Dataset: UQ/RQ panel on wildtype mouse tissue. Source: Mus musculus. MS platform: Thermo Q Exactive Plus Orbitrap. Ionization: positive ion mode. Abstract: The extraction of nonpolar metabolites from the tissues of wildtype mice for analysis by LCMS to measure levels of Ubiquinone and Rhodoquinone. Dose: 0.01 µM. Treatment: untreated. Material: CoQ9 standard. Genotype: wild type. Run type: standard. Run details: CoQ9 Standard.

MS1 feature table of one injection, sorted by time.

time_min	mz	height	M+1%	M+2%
8.11	853.6	1.6e4	-	-
8.11	840.7	1.6e4	-	-
8.11	757.6	1.2e4	-	-
8.11	828.6	9.3e3	-	-
8.11	860.7	9.2e3	-	-
8.11	756.6	8.9e3	-	-
8.11	700.5	9.6e3	-	-
8.11	943.7	2.4e4	-	-
8.11	953.7	1.8e4	-	-
8.11	657.5	1.8e4	-	-
8.11	676.5	9.2e3	-	-
8.11	643.5	8.8e3	-	-
8.11	632.6	1.9e4	-	-
8.12	659.5	1.6e4	-	-
8.12	964.7	8.7e3	-	-
8.12	803.6	1.1e4	-	-
8.12	641.6	1.1e4	-	-
8.12	822.6	8.5e3	-	-
8.12	620.4	4.2e4	-	-
8.12	696.7	3.3e4	47	-
8.12	628.5	2.5e4	-	-
8.12	661.5	1.3e4	-	-
8.12	877.7	1.2e4	-	-
8.12	817.6	8.8e3	-	-
8.13	659.5	1.5e4	-	-
8.13	757.6	8.4e3	-	-
8.13	605.5	1.6e4	-	-
8.14	782.7	1.0e4	-	-
8.14	641.6	8.5e3	-	-
8.14	794.6	8.4e3	-	-
8.14	600.6	1.7e4	50	-
8.14	659.5	1.4e4	-	-
8.14	668.6	3.8e4	-	-
8.14	665.5	3.8e4	-	-
8.14	655.5	1.8e4	57	-
8.14	646.8	1.7e4	-	-
8.14	771.6	1.3e4	-	-
8.14	957.7	1.2e4	-	-
8.14	698.7	1.1e4	-	-
8.14	757.5	9.9e3	-	-
